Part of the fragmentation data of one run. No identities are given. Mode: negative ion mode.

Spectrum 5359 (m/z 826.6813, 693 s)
mz,intensity
760.4705,19
708.4736,17
358.7808,17
303.2323,35
255.2316,32
119.0341,37
113.0236,28
101.0235,42
89.0233,99
85.0284,20
71.0127,43
61.0041,21
59.0559,18
59.0128,100

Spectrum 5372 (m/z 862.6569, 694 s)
mz,intensity
455.4304,46
433.6884,54
302.1894,100
213.0141,89
60.9995,83

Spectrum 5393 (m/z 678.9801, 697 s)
mz,intensity
678.9738,15
340.9872,5
314.9862,20
255.7901,5
186.8759,5
166.9920,100
61.0028,9

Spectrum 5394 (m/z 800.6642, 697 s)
mz,intensity
394.3710,19
337.3129,33
309.2804,21
281.2489,13
255.2337,46
119.0338,40
113.0237,32
101.0236,44
89.0234,97
85.0285,14
71.0129,43
61.0056,12
61.0024,16
59.0128,100

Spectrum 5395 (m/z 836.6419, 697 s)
mz,intensity
665.3135,41
521.8979,36
303.2342,100
279.2337,43
201.0275,46
78.9583,37
61.0030,63

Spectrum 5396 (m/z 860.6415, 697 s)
mz,intensity
831.3323,14
408.2364,12
393.8307,15
337.3121,65
309.2784,61
283.2651,24
281.2499,26
255.2329,100
246.1455,14
183.9662,14
78.9577,17
61.0025,14
60.9992,29

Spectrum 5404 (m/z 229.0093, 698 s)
mz,intensity
229.0091,100

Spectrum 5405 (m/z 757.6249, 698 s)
mz,intensity
757.6201,31
491.4444,8
490.4269,9
255.0309,9
168.0422,72
78.9579,100
61.0073,9
61.0044,16

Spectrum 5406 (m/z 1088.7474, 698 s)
mz,intensity
1088.7557,42
893.6169,42
733.0896,33
329.6843,29
302.1933,58
256.2050,35
197.1299,100
186.1245,73
155.0830,62
143.1181,55
133.1698,27
127.0513,31
115.0870,31
101.0713,38

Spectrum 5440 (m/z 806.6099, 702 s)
mz,intensity
575.0172,39
357.2804,54
329.2464,100
255.2331,67
61.0053,65
61.0021,49

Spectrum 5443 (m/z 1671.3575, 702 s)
mz,intensity
798.6583,70
797.6550,100
168.0424,75

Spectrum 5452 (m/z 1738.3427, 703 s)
mz,intensity
797.6568,100
736.2068,7
708.4365,6
322.2839,6
257.7114,6
174.3023,7
168.0425,45

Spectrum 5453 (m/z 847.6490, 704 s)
mz,intensity
797.6545,53
703.3372,9
302.1871,22
168.0423,88
137.0478,10
125.1317,9
78.9580,100
61.0030,17
60.9995,10

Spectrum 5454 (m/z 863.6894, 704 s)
mz,intensity
851.5676,66
549.9420,58
213.0137,100
149.9504,53
132.8389,51
61.8947,71
61.0034,97

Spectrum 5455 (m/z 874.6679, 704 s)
mz,intensity
694.3119,5
522.9513,5
485.0338,6
302.2340,11
297.1137,4
289.1926,4
280.0512,4
168.0438,5
144.0673,4
128.0768,5
78.9580,7
61.9873,100
61.0047,12

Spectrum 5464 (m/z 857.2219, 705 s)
mz,intensity
797.6508,40
712.9877,14
556.9758,9
342.8567,10
317.3202,10
168.0421,79
92.9401,9
81.8794,9
78.9579,100
61.0101,22
60.0252,9

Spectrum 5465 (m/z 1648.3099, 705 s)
mz,intensity
1233.0586,12
798.6578,54
797.6514,52
772.6357,16
713.1432,16
291.3529,12
283.2646,20
251.7467,13
194.9986,12
169.0162,13
168.0423,100

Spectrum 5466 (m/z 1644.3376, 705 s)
mz,intensity
798.6545,4
797.6540,93
771.6404,95
168.0423,100

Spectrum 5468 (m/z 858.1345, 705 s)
mz,intensity
797.6542,28
404.2576,7
346.7396,7
333.3838,7
168.0423,75
78.9579,100
60.9991,11

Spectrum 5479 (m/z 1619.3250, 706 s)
mz,intensity
772.6426,78
771.6398,100
169.0462,5
168.0424,87

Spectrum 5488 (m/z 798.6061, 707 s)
mz,intensity
169.0467,4
168.0425,65
78.9579,100
61.0038,4

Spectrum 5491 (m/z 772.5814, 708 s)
mz,intensity
713.0675,3
169.0460,4
168.0423,58
78.9579,100
61.0110,5

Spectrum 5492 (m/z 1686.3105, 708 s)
mz,intensity
1535.8857,8
979.0559,7
814.8269,7
771.6399,100
713.2663,14
574.3795,7
522.0878,8
366.1261,7
195.6635,7
184.7614,7
178.5207,7
176.8846,7
170.8523,7
168.0424,39

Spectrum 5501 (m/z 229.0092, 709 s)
mz,intensity
229.0091,100
214.7578,1

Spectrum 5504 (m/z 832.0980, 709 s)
mz,intensity
771.6328,29
398.3885,8
302.2352,12
168.0421,69
78.9579,100
61.0014,12

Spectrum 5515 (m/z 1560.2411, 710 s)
mz,intensity
773.6057,7
772.6403,16
771.6384,9
310.2830,22
309.2800,100
302.2463,4
284.2679,8
283.2642,38
196.0376,3
168.0428,17
140.0108,3

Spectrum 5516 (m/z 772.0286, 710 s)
mz,intensity
562.9368,3
449.1482,3
211.2611,4
168.0425,67
78.9579,100
61.0019,6
60.9988,4

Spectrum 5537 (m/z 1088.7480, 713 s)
mz,intensity
1088.7570,38
970.8715,32
703.2018,28
256.2028,26
239.8307,24
225.1607,30
197.1291,100
186.1250,37
169.0984,31
155.0822,45
143.1180,49
97.0792,28

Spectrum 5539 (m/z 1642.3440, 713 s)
mz,intensity
1529.9717,8
1368.6569,8
1268.5374,7
772.6439,75
771.6393,100
574.1071,8
558.7263,8
495.1019,8
418.9882,7
319.1915,7
302.1938,14
237.2558,7
168.0424,82
146.8722,7

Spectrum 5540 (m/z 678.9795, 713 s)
mz,intensity
678.9775,12
373.9217,3
314.9854,13
166.9918,100
61.0004,8

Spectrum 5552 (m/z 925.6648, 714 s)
mz,intensity
861.2513,11
844.3669,11
727.1144,13
704.1611,12
197.9505,12
113.0101,10
112.9845,100

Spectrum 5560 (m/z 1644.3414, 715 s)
mz,intensity
797.6581,82
771.6409,76
224.0317,10
171.6192,11
170.4017,9
168.0424,100
145.9515,9
141.0759,10
124.5566,10

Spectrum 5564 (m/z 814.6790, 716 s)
mz,intensity
408.3804,32
283.2637,39
122.0765,26
119.0337,27
102.9308,26
101.0228,30
89.0233,100
71.0125,33
61.0019,55
59.0127,66

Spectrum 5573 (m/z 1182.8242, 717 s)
mz,intensity
520.4028,87
197.1301,100
143.9092,70

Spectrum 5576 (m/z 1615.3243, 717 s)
mz,intensity
1183.5120,7
903.3532,8
771.6395,100
712.6053,11
373.1898,7
339.4698,7
302.2373,28
231.8022,7
191.0990,7
168.0424,62
132.9773,7
119.1246,7

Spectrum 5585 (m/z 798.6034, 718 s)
mz,intensity
656.6097,5
339.3254,14
335.2967,7
279.2328,47
201.1896,4
168.0425,53
140.8360,4
78.9579,100
61.0059,5
61.0031,5

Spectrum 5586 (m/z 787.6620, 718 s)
mz,intensity
787.6607,15
755.3209,5
436.9621,5
309.0099,6
234.8924,5
169.0451,6
168.0421,48
82.8785,6
78.9579,100
61.0048,12

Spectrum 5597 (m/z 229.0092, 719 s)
mz,intensity
229.0091,100

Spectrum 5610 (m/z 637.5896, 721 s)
mz,intensity
283.1389,42
264.1265,41
181.1583,43
61.0077,45
61.0044,100

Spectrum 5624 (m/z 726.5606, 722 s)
mz,intensity
726.5521,14
711.5329,45
702.0569,15
670.8016,14
287.1320,19
267.0784,14
227.8814,14
219.0657,100
204.0419,20
190.0745,14
174.7993,13
78.9578,15
61.0009,28

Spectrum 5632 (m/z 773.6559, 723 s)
mz,intensity
773.6531,67
278.8873,3
258.7948,4
168.0426,77
78.9580,100
61.0044,7

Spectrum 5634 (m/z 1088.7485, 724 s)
mz,intensity
893.6094,40
616.4091,24
282.1838,29
197.1287,100
186.1240,37
155.0822,68
143.1181,34
108.1149,24

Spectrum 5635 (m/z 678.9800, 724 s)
mz,intensity
565.9127,11
314.9857,10
302.1894,35
166.9921,100
108.9067,8
81.8717,8
61.0142,11
61.0112,15

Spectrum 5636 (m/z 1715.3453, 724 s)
mz,intensity
786.6562,67
785.6511,100
713.2497,26
337.2378,16
302.2384,35
277.5037,14
168.0422,58
157.4647,14
143.1041,14
122.0696,14

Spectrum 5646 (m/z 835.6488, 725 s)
mz,intensity
785.6566,32
775.6571,8
757.5126,8
635.6112,7
302.1928,14
203.7797,8
168.0425,65
113.0407,6
79.0672,7
78.9580,100
68.8961,6
67.0831,6
61.0059,7
61.0028,11

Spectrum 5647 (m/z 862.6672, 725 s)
mz,intensity
672.9332,64
213.0140,100
131.9716,56
64.8916,55
61.9874,65
61.0061,73
61.0033,92

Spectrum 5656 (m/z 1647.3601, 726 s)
mz,intensity
786.6602,68
785.6558,100
169.0461,3
168.0426,78

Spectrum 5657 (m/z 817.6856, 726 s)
mz,intensity
817.6793,21
179.0527,15
168.0418,71
151.0390,12
78.9579,100
61.0050,23

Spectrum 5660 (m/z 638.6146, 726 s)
mz,intensity
638.6125,44
394.3685,66
387.9947,11
382.3696,100
380.3550,49
364.3590,28
339.3264,62
338.3445,42
267.2338,86
255.2344,17
225.2230,13
214.7573,34
144.9413,11
61.0076,11

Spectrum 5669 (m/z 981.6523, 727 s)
mz,intensity
558.1525,9
155.4970,8
126.6753,9
116.6695,9
112.9846,100
78.4937,10

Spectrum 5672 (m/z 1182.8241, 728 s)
mz,intensity
706.5257,42
518.5627,31
302.2368,100
249.1645,34
197.1292,43
137.0453,32
111.1508,29
86.8640,32

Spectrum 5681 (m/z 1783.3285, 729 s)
mz,intensity
1043.6417,89
836.1116,87
830.5447,100
646.4887,93
190.1712,85
162.0544,78
157.9019,77

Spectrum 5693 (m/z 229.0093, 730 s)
mz,intensity
229.0091,100

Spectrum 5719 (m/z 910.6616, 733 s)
mz,intensity
384.7978,12
359.4391,13
112.9846,100
68.9946,54

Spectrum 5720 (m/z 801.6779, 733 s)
mz,intensity
801.6802,23
798.5139,7
539.4487,8
401.8096,7
302.1914,10
237.9088,6
168.0423,55
154.8469,7
122.9849,7
106.1366,6
78.9579,100
76.0119,7
61.0013,14

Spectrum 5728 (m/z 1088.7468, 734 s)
mz,intensity
1088.7374,53
348.3599,32
256.2031,70
197.1294,100
192.1478,29
186.1239,41
155.0818,94
147.8876,35
144.1017,33
143.1179,73
142.0006,30
111.8437,29
101.0711,48

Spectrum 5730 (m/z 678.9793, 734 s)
mz,intensity
678.9767,9
657.4255,3
476.1620,3
433.5233,4
405.7217,3
337.8067,3
314.9868,13
217.2666,6
166.9918,100
117.0343,3

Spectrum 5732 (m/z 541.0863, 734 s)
mz,intensity
497.0960,100
322.2400,7
215.0670,9
215.0417,31
213.0140,79
195.0225,13
102.0826,5
60.9196,12
56.9005,5

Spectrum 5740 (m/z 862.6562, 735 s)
mz,intensity
779.1040,42
680.2263,50
302.1900,77
213.0136,84
107.1229,42
65.0130,37
61.0063,100
60.9983,39

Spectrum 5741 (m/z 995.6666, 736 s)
mz,intensity
728.9098,15
626.7060,15
616.9086,15
370.2138,14
241.2556,17
190.7985,14
112.9843,100

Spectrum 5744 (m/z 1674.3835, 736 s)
mz,intensity
904.8275,11
799.6711,100
302.1870,31
225.4528,8
183.9378,8
168.0425,51
128.7269,8
116.2392,8

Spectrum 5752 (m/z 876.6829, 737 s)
mz,intensity
704.3133,18
509.5730,14
78.9581,15
61.9872,100
61.0073,23

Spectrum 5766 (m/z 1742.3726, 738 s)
mz,intensity
893.2701,14
804.9317,13
799.6735,100
661.4760,14
399.1137,13
270.5713,12
168.0430,37

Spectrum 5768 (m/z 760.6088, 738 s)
mz,intensity
491.2146,20
325.8494,24
302.2334,42
113.0201,17
112.9847,100
68.9947,79
61.0023,33
58.0251,22

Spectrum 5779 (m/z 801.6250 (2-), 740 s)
mz,intensity
170.0468,4
169.0458,9
168.0423,61
80.9620,4
78.9579,100
61.0029,4

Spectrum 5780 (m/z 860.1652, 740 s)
mz,intensity
800.6749,11
799.6675,27
710.0755,6
320.8709,6
271.1074,5
266.9660,6
232.8369,6
168.0423,80
160.2041,6
120.8905,5
78.9578,100
61.0031,10
61.0001,6

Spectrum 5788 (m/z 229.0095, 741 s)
mz,intensity
229.0091,100

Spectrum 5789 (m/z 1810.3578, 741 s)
mz,intensity
1468.6486,51
892.2147,60
799.6673,100
638.8228,52
310.6672,52
299.8535,51
182.0509,49
168.0424,56

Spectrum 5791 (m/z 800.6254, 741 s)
mz,intensity
214.7999,16
214.7755,6
169.0459,3
168.0423,58
78.9579,100
61.0033,5

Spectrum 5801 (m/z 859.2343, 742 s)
mz,intensity
799.6656,36
492.5454,10
177.8865,9
168.0423,84
78.9579,100
63.9367,10
61.0058,23

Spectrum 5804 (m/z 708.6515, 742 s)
mz,intensity
708.6489,87
460.7589,53
302.2414,96
176.2293,56
90.9234,48
61.0024,100

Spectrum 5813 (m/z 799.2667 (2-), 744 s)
mz,intensity
168.0427,100

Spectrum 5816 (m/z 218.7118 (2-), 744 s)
mz,intensity
198.9971,82
198.9823,100
190.9921,34
178.9930,62
170.9874,56
142.9919,15
142.4895,15
139.9568,15
132.9898,23
115.9502,14
76.9583,14
55.7601,12

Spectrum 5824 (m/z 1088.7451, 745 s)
mz,intensity
919.2774,28
703.2013,27
508.3415,25
302.1927,43
266.9958,25
256.2042,43
197.1293,100
186.1246,31
169.0986,32
157.1344,26
155.0823,67
143.1180,54
129.8542,29
80.9529,24

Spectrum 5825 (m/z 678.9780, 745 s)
mz,intensity
678.9844,13
602.5649,4
472.5239,4
344.0997,3
314.9858,21
166.9917,100
88.0425,4
61.0069,9
51.9459,3

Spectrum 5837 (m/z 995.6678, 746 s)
mz,intensity
791.8934,10
614.6013,10
392.9307,9
240.0425,9
182.8147,9
163.0086,9
132.9592,9
112.9847,100
106.0522,8

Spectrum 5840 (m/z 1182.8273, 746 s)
mz,intensity
706.2979,100
276.9372,73
268.1873,72
267.8040,71
197.1296,72
143.1180,90

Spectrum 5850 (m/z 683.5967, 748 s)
mz,intensity
591.5698,10
302.1907,22
195.9915,10
61.9873,100
61.0060,22

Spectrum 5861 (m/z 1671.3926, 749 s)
mz,intensity
799.6713,100
758.7641,12
300.1405,11
232.0764,12
218.9834,12
216.9204,10
168.0424,53
131.5153,11

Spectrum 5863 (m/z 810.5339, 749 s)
mz,intensity
648.6347,18
392.3890,19
256.2773,7
136.0852,6
119.0339,31
113.0234,26
101.0234,44
89.0233,86
85.0286,11
71.0127,39
61.0079,8
61.0047,16
59.0128,100

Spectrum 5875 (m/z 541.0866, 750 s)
mz,intensity
497.0964,100
337.0737,5
302.1901,16
280.1410,6
213.0141,75
195.0243,7
128.0829,4
61.0099,9

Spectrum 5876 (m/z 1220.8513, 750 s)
mz,intensity
536.5643,69
327.2346,100
283.2465,74
226.5766,65
106.7163,60
93.7793,65

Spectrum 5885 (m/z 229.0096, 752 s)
mz,intensity
229.0095,100

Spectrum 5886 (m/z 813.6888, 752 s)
mz,intensity
813.6819,23
214.7918,27
168.0426,75
78.9580,100
61.0051,3
61.0021,3

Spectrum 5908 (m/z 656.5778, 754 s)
mz,intensity
534.6616,25
224.1922,22
217.0124,100
122.9682,23

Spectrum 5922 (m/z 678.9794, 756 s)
mz,intensity
678.9782,10
345.9920,4
333.1425,4
314.9862,15
245.7329,4
233.8861,3
166.9918,100
61.0088,5
61.0059,7

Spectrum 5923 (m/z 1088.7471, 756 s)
mz,intensity
508.3571,38
361.6857,34
335.9361,34
256.2037,72
197.1287,100
186.1243,61
157.1342,37
155.0813,81
143.1176,63

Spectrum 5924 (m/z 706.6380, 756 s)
mz,intensity
377.6897,57
358.1559,54
283.0299,54
113.1045,57
66.0774,56
61.0038,100
61.0009,62

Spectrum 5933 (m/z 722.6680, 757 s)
mz,intensity
302.1875,100
163.0338,59
148.9122,69
65.9903,65
61.0075,63
61.0044,90
53.9414,57

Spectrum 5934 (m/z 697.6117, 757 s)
mz,intensity
625.7432,14
165.0152,12
134.0759,11
61.9873,100
61.0077,19

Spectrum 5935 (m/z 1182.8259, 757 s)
mz,intensity
770.8020,100
262.9486,86
138.8158,84
102.1277,85

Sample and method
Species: Mus musculus
Acquired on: Thermo Q Exactive HF-X Orbitrap
This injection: strain: C57BL/6J; genotype: wild type; extract: water/methanol/MTBE liquid-liquid partition; method: reversed phase C18 lipidomics, positive/negative switching; material: liver; experimental factor(s): p53 +/+
Title: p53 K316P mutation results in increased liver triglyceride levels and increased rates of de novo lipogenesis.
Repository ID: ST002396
